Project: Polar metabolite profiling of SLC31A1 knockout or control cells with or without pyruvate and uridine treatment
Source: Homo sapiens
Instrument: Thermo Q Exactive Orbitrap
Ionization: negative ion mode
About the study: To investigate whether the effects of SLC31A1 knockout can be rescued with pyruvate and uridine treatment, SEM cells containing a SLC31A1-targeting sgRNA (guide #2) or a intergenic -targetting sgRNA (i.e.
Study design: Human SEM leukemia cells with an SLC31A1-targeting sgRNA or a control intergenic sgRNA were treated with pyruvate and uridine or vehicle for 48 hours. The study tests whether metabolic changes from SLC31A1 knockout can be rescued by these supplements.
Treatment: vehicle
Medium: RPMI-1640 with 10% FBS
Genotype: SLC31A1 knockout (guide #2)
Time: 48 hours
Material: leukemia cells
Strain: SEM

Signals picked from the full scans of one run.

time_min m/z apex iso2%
0.17 94.981 2.5e6 -
0.27 94.981 2.6e6 -
0.39 94.981 2.7e6 -
0.79 94.981 2.7e6 -
1.35 94.981 2.9e6 -
1.48 94.981 2.9e6 -
1.50 885.557 3.2e6 30
1.53 283.265 5.8e6 1
1.55 422.997 1.2e8 8
1.55 379.007 1.1e8 8
1.55 226.018 3.9e7 5
1.55 153.997 2.9e7 5
1.55 333.014 1.3e7 15
1.55 306.986 9.8e6 9
1.55 847.008 6.5e6 27
1.55 350.976 6.0e6 9
1.55 242.013 5.8e6 5
1.55 454.969 1.9e6 -
1.55 332.006 1.9e6 -
1.55 349.009 1.7e6 -
1.57 255.233 6.6e6 1
1.57 152.989 2.1e6 -
1.62 374.246 2.2e6 4
1.62 293.176 1.7e6 3
1.75 94.981 3.0e6 -
1.89 547.963 3.0e6 43
1.92 94.981 3.1e6 -
1.99 157.124 1.9e6 -
2.12 94.981 3.1e6 -
2.27 155.986 9.3e6 32
2.27 646.988 4.1e6 18
2.27 161.036 2.7e6 -
2.27 125.988 2.0e6 28
2.27 199.976 1.8e6 32
2.29 129.056 1.8e6 -
2.31 237.052 3.9e6 -
2.31 461.041 2.0e6 5
2.31 135.056 8.3e7 -
2.31 165.067 4.2e6 -
2.31 121.041 2.6e6 -
2.34 94.981 2.9e6 -
2.49 170.002 5.7e6 32
2.49 94.981 3.0e6 -
2.69 178.992 6.8e7 5
2.69 148.994 5.5e7 5
2.69 193.008 1.6e7 -
2.69 222.982 1.6e7 -
2.69 446.972 1.5e7 7
2.69 120.999 1.4e7 -
2.69 150.002 5.8e6 -
2.69 164.989 4.2e6 -
2.69 122.007 3.5e6 -
2.69 161.989 2.0e6 -
2.72 147.020 3.0e6 -
2.74 94.981 3.2e6 -
2.87 94.981 3.4e6 -
2.91 381.970 3.1e6 -
2.92 458.909 1.7e7 16
2.92 410.961 1.0e7 7
2.94 94.981 3.1e6 -
2.94 319.970 2.2e6 -
3.02 170.010 3.8e6 -
3.07 124.994 2.9e6 -
3.09 274.984 2.0e6 -
3.14 110.991 4.1e6 -
3.14 122.007 2.9e6 -
3.21 426.938 1.4e8 13
3.21 365.975 8.8e6 -
3.21 338.958 7.4e6 14
3.21 122.991 1.3e7 -
3.26 138.986 5.1e7 -
3.26 292.965 9.7e6 -
3.31 395.019 2.6e6 -
3.31 395.008 2.3e6 -
3.31 228.951 8.0e6 -
3.31 124.994 5.3e6 -
3.34 154.963 2.7e7 3
3.34 129.019 1.6e7 -
3.34 111.009 2.5e6 -
3.34 101.024 2.3e6 -
3.34 99.009 1.8e6 -
3.36 184.961 5.6e7 -
3.36 126.968 1.1e7 -
3.39 153.993 7.4e6 -
3.41 94.996 1.9e6 -
3.44 156.959 2.6e6 -
3.46 110.991 1.8e7 -
3.46 382.947 3.1e6 -
3.49 126.968 1.1e7 -
3.49 186.957 5.6e6 -
3.49 306.967 1.8e6 -
3.51 185.965 4.3e6 -
3.51 289.954 2.8e6 -
3.53 106.996 2.8e6 -
3.53 142.963 2.0e6 -
3.56 124.994 8.8e6 -
3.56 153.993 8.0e6 -
3.58 258.019 1.9e6 -
3.60 394.923 5.4e6 -
3.60 395.170 2.4e6 -
3.63 257.867 2.4e6 -
3.63 110.991 2.3e7 -
3.63 395.000 3.0e6 -
3.63 395.178 2.5e6 -
3.66 151.981 5.1e6 -
3.66 197.977 1.9e6 -
3.68 94.996 3.2e6 -
3.68 262.988 1.7e6 -
3.71 822.914 5.2e6 -
3.71 154.994 1.7e6 -
3.71 618.958 1.7e6 -
3.73 106.996 4.0e6 -
3.73 175.486 2.5e6 -
3.76 259.970 2.7e6 -
3.78 257.963 4.9e6 -
3.78 258.026 1.9e6 -
3.78 258.999 1.8e6 -
3.80 257.959 7.0e6 -
3.85 123.986 2.9e6 -
3.85 243.985 1.9e6 -
3.85 215.988 1.8e6 -
3.87 395.036 2.8e6 -
3.88 123.999 6.8e6 -
3.88 261.974 2.6e6 -
3.88 262.988 2.2e6 -
3.90 106.996 4.1e6 -
3.90 184.023 2.0e6 -
3.93 153.993 9.9e6 -
3.95 230.982 7.5e6 -
3.95 258.089 4.8e6 -
3.95 214.995 2.8e6 -
3.95 153.988 2.1e6 -
3.95 168.046 1.7e6 -
3.97 395.180 2.3e6 -
3.98 307.003 2.5e6 -
3.98 188.984 1.8e6 -
4.00 258.027 1.8e6 -
4.00 110.991 2.8e7 -
4.00 94.996 3.7e6 -
4.00 306.967 3.4e6 -
4.00 154.996 2.5e6 -
4.03 257.970 1.2e7 -
4.03 149.998 2.0e6 -
4.03 108.004 1.8e6 -
4.05 258.010 7.1e6 -
4.05 257.936 2.0e6 -
4.05 153.992 8.4e6 -
4.05 395.000 4.2e6 -
4.05 243.985 2.4e6 -
4.07 258.019 2.9e6 -
4.08 394.931 4.6e6 -
4.08 257.867 3.4e6 -
4.08 87.996 2.6e6 -
4.08 175.982 2.4e6 -
4.08 394.748 2.1e6 -
4.08 178.987 1.8e6 -
4.09 257.945 2.8e6 -
4.10 168.984 5.8e6 -
4.12 307.023 2.1e6 -
4.12 110.991 3.1e7 -
4.12 124.994 1.0e7 -
4.12 107.991 7.4e6 -
4.12 306.971 3.6e6 -
4.12 153.989 2.3e6 -
4.12 189.979 1.9e6 -
4.14 395.035 3.0e6 -
4.17 277.991 2.7e6 -
4.17 262.984 2.4e6 -
4.17 106.996 5.2e6 -
4.17 307.002 3.1e6 -
4.17 205.974 2.4e6 -
4.19 257.959 7.9e6 -
4.20 258.000 7.5e6 -
4.20 395.000 5.2e6 -
4.22 232.986 4.0e6 -
4.22 352.981 2.7e6 -
4.22 138.991 2.7e6 -
4.24 395.020 8.5e6 -
4.25 395.172 3.5e6 -
4.25 258.999 2.1e6 -
4.25 108.003 1.9e6 -
4.27 214.987 4.3e6 -
4.27 259.970 3.2e6 -
4.27 212.018 2.4e6 -
4.27 201.002 1.7e6 -
4.30 110.991 3.0e7 -
4.30 124.987 3.6e6 -
4.30 258.097 3.4e6 -
4.30 154.995 2.8e6 -
4.32 394.759 3.9e6 -
4.35 174.984 1.7e7 -
4.35 153.993 8.8e6 -
4.35 394.987 7.9e6 -
4.35 395.000 4.4e6 -
4.35 234.985 2.2e6 -
4.37 123.999 8.4e6 -
4.37 226.009 4.7e6 -
4.37 138.988 3.7e6 -
4.37 87.997 3.5e6 -
4.37 353.975 1.9e6 -
